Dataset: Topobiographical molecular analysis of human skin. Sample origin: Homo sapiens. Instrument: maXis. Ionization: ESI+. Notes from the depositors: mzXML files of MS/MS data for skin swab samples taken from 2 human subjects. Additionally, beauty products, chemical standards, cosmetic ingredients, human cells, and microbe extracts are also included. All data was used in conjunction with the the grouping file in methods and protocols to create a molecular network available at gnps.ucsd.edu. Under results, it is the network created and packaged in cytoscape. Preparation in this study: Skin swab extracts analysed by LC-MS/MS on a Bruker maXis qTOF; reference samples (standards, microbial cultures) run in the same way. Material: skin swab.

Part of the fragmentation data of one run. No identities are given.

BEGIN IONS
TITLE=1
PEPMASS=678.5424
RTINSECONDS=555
115.112 23
117.089 27
173.153 31
495.263 18
551.329 19
663.451 21
674.976 85
675.478 100
675.978 48
676.476 23
END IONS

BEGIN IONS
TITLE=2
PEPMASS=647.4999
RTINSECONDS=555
115.111 28
117.090 63
173.153 100
175.133 43
231.196 75
233.173 61
291.219 21
644.141 26
644.468 20
644.815 29
END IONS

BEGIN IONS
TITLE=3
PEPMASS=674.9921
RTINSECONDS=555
117.089 37
173.153 79
231.195 35
309.282 42
666.460 43
666.961 44
670.008 41
670.970 96
671.472 100
671.972 46
END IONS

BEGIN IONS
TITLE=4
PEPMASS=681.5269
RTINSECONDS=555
115.111 8
173.154 11
233.176 6
551.330 8
675.508 6
677.953 13
678.461 6
678.526 100
679.027 79
679.529 34
END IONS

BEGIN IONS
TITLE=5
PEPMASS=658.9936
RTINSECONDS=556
115.112 36
173.153 100
231.195 42
233.175 28
269.719 50
298.741 33
327.761 21
655.997 96
656.499 82
657.001 38
END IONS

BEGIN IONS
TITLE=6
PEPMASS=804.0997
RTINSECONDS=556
115.111 26
117.090 29
173.153 68
175.134 24
231.195 21
233.176 26
289.237 18
801.100 81
801.602 100
802.100 57
END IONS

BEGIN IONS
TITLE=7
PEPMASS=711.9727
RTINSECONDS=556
357.276 14
669.466 100
669.966 85
670.471 24
670.968 13
678.974 16
684.952 14
708.522 13
708.594 16
709.605 13
END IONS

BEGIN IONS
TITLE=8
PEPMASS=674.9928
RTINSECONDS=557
115.110 81
117.090 39
173.153 55
175.131 28
309.277 26
666.464 43
670.008 41
670.970 79
671.472 100
671.975 54
END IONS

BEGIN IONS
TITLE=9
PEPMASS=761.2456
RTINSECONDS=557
108.085 22
115.074 20
175.134 26
233.176 24
291.216 20
563.376 21
669.470 27
753.555 28
759.233 91
759.567 100
END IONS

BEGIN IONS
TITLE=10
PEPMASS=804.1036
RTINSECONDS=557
115.111 26
117.090 21
173.153 62
175.132 18
231.194 27
233.172 16
289.236 18
801.101 61
801.604 100
802.104 44
END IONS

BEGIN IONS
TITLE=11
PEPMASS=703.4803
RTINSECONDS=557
173.156 17
309.280 30
669.466 100
669.966 93
670.472 52
694.861 15
697.175 14
700.865 34
701.196 26
701.528 14
END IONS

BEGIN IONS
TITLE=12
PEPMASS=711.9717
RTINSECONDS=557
173.156 26
472.856 17
669.461 85
669.964 100
670.468 47
679.445 17
685.961 19
686.937 25
687.437 24
693.672 18
END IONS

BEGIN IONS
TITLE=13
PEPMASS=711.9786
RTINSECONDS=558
204.108 9
301.905 9
651.931 10
669.464 100
669.968 71
670.470 46
670.970 25
677.444 14
677.953 9
686.435 14
END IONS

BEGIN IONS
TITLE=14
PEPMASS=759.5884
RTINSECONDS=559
115.074 41
117.091 97
157.120 70
175.131 66
233.173 100
389.247 50
505.333 46
563.376 94
621.417 95
679.462 51
END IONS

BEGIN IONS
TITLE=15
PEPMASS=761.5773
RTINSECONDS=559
117.091 31
157.122 23
447.295 18
505.331 19
563.378 16
669.456 19
679.464 17
759.234 69
759.566 100
759.904 68
END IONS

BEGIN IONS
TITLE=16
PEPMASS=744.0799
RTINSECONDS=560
117.090 51
173.153 50
233.173 41
669.464 73
669.967 72
670.974 44
740.882 83
741.216 100
741.550 99
741.881 54
END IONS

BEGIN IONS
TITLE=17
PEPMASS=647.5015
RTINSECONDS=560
115.111 35
117.091 24
173.153 100
175.132 37
231.195 39
233.175 33
289.237 25
291.216 20
644.143 31
644.478 42
END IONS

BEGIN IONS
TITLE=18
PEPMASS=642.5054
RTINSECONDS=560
117.090 45
173.153 100
233.175 50
636.818 76
637.148 80
637.483 71
638.799 58
639.136 69
639.460 52
640.446 64
END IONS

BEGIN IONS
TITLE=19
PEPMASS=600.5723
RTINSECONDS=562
231.191 8
281.251 19
295.261 9
309.278 100
310.281 38
311.294 8
359.273 7
583.533 25
584.534 12
598.457 16
END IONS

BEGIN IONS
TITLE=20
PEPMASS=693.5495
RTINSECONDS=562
115.111 56
117.091 49
173.154 100
174.157 41
231.196 34
269.720 54
298.738 31
685.017 68
685.520 43
692.035 44
END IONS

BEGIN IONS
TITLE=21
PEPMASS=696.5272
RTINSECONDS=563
115.112 5
117.090 8
173.152 14
231.194 5
233.175 4
685.017 8
685.517 4
693.532 84
694.033 100
694.534 47
END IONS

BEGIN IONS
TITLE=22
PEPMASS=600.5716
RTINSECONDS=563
115.111 8
175.128 10
233.177 10
269.717 8
281.245 17
295.256 11
309.278 100
310.282 17
311.282 13
583.528 18
END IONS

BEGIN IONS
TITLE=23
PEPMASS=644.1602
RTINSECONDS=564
115.112 17
173.153 24
233.174 18
269.719 15
636.812 32
637.151 41
637.485 25
638.466 14
638.801 19
642.491 100
END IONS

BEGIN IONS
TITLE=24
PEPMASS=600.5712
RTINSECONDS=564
173.153 21
175.132 17
243.941 8
281.248 21
301.275 11
309.278 100
310.280 42
583.534 22
584.523 9
598.452 11
END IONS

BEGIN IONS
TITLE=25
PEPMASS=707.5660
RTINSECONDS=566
115.111 30
173.153 30
703.830 27
703.996 69
704.160 33
704.494 100
704.997 85
705.497 50
705.601 38
705.994 30
END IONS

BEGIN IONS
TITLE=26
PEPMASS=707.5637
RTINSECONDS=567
115.111 22
117.091 29
173.152 21
703.994 67
704.497 100
704.642 16
704.995 56
705.498 26
705.601 13
706.001 21
END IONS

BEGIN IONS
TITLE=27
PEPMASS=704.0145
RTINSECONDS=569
115.111 31
117.090 37
173.151 52
699.990 100
700.498 44
700.868 67
700.993 37
701.201 51
701.534 24
702.184 46
END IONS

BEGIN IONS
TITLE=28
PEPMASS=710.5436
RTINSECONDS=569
115.112 6
173.153 9
233.172 4
706.474 5
706.973 15
707.473 14
707.547 100
707.982 5
708.049 72
708.549 39
END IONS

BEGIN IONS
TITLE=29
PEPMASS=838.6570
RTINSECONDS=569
115.112 59
117.090 50
173.152 100
175.130 47
231.195 67
233.177 61
830.640 27
835.573 39
836.629 39
836.958 66
END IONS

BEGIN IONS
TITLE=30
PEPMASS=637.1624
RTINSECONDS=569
115.110 48
117.093 82
173.153 57
231.194 46
233.171 47
298.736 65
327.764 47
463.361 50
635.485 100
635.554 92
END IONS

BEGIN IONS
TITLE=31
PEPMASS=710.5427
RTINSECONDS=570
115.111 4
173.153 9
231.194 3
706.974 11
707.474 13
707.547 91
707.974 5
708.048 100
708.471 3
708.550 54
END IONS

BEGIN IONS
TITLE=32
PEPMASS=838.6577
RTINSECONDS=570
115.111 32
117.091 91
173.152 100
175.133 70
231.197 28
233.175 62
289.237 26
291.221 25
836.615 26
836.961 89
END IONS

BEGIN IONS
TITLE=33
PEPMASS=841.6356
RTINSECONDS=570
115.110 12
117.089 12
173.152 31
174.156 9
231.199 11
233.172 11
234.178 8
838.636 76
839.138 100
839.642 63
END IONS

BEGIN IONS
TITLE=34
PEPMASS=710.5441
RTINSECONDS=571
115.111 3
117.091 5
173.152 4
706.473 4
706.975 10
707.475 12
707.546 98
707.986 4
708.049 100
708.550 42
END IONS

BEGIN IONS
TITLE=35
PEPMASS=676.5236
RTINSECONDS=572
115.112 52
117.091 50
173.153 100
175.133 35
231.195 49
232.199 19
233.174 70
289.234 36
291.216 23
349.256 26
END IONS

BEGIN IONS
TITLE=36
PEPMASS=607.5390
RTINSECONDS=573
115.071 9
115.112 12
131.084 16
173.151 14
187.146 15
231.194 11
233.174 12
289.236 11
301.210 10
605.509 100
END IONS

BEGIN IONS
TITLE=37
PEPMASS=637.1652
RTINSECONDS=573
115.111 32
117.091 58
173.153 92
175.132 43
233.172 43
243.176 48
269.720 32
359.270 32
635.488 46
635.558 100
END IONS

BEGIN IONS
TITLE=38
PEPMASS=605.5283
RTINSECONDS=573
117.092 34
173.152 70
231.192 75
243.174 42
255.230 100
256.233 38
269.241 51
283.263 77
312.300 39
586.546 31
END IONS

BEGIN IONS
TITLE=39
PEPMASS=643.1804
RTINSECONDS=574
117.090 43
173.153 42
233.174 40
636.813 100
637.148 76
637.483 59
637.822 30
638.468 52
638.803 29
639.133 35
END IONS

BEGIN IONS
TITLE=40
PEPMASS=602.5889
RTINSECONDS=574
173.150 23
253.213 58
255.231 100
256.234 28
267.232 21
281.248 77
282.250 37
283.261 51
585.542 20
600.552 21
END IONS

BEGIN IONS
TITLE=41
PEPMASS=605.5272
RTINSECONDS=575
117.089 34
173.151 38
243.177 27
255.231 100
256.236 30
269.243 28
283.263 98
284.264 30
311.300 27
603.526 27
END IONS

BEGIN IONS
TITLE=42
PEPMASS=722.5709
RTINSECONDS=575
115.112 36
117.091 81
173.153 100
231.195 39
233.174 21
714.039 25
714.543 23
720.047 30
720.210 42
720.619 21
END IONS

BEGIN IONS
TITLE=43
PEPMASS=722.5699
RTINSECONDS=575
115.111 27
117.090 51
173.153 100
175.132 25
705.507 19
714.041 46
714.542 53
720.053 32
720.547 22
720.878 22
END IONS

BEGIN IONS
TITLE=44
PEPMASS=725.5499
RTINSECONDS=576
115.112 8
117.091 5
173.153 20
233.174 7
405.316 5
714.034 8
714.539 7
722.553 87
723.055 100
723.555 53
END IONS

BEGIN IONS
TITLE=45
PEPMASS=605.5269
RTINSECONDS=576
173.155 23
231.192 24
243.177 30
255.233 100
269.246 25
283.264 46
284.264 27
289.232 23
311.290 36
347.283 21
END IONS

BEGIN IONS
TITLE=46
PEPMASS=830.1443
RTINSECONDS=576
115.110 63
117.092 80
173.153 100
231.196 51
233.177 52
269.720 50
289.237 53
307.257 37
423.827 50
827.647 49
END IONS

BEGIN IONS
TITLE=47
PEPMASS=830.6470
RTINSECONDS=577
117.093 35
173.152 100
174.157 18
231.194 36
233.174 50
289.233 19
298.745 29
327.759 18
472.860 18
828.263 21
END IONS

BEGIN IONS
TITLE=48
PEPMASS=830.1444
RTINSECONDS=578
115.112 31
117.092 49
173.154 100
231.196 59
233.173 54
289.234 36
327.761 36
330.230 23
356.786 33
826.140 24
END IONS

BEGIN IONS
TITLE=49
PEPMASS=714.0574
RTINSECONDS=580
115.111 40
117.091 22
173.153 100
231.194 37
233.174 32
269.718 25
289.236 16
298.740 37
327.761 34
356.781 17
END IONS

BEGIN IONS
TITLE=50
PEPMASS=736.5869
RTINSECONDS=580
115.111 20
117.090 27
173.152 33
327.763 16
733.012 94
733.516 100
733.882 17
734.020 85
734.514 39
735.017 21
END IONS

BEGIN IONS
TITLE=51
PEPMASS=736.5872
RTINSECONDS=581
115.111 26
117.091 21
173.153 23
231.197 15
733.012 81
733.515 100
733.868 16
734.018 70
734.520 49
735.011 21
END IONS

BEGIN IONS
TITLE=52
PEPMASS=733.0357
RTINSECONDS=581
115.111 40
173.154 40
174.155 15
175.130 18
233.174 39
728.507 20
729.011 100
729.515 62
730.009 18
730.582 17
END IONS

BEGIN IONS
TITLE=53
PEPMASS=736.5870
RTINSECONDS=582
115.111 19
117.090 21
173.153 29
233.174 14
733.018 90
733.520 100
734.020 78
734.224 10
734.520 23
735.023 17
END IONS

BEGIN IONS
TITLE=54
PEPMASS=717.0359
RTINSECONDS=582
115.111 26
117.090 18
173.153 51
231.195 30
233.174 17
269.719 18
298.740 22
714.038 91
714.539 100
715.042 41
END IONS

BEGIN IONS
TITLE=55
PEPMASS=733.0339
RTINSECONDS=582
115.112 35
117.090 28
157.124 15
173.154 48
175.133 13
231.191 18
728.519 21
729.011 100
729.514 75
730.014 35
END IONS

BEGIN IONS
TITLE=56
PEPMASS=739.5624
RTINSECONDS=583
117.089 6
173.152 6
735.494 10
735.992 18
736.501 16
736.567 75
736.995 16
737.068 100
737.573 43
739.553 31
END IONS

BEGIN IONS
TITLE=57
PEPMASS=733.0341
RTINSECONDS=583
115.112 28
173.153 100
231.194 24
728.513 26
729.013 84
729.515 74
729.563 26
730.016 40
730.521 18
731.039 18
END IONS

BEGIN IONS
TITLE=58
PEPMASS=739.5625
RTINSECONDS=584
115.112 6
173.153 6
231.192 7
735.498 8
735.997 16
736.500 11
736.569 100
736.997 9
737.070 94
737.572 49
END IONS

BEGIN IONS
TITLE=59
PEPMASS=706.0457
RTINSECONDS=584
115.110 32
117.090 34
173.153 100
175.131 32
231.193 62
232.196 15
233.173 20
289.238 21
347.279 19
349.258 18
END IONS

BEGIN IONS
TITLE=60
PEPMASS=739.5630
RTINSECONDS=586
115.112 4
117.091 13
173.153 7
735.494 14
735.995 23
736.497 17
736.567 100
736.996 17
737.069 89
737.567 56
END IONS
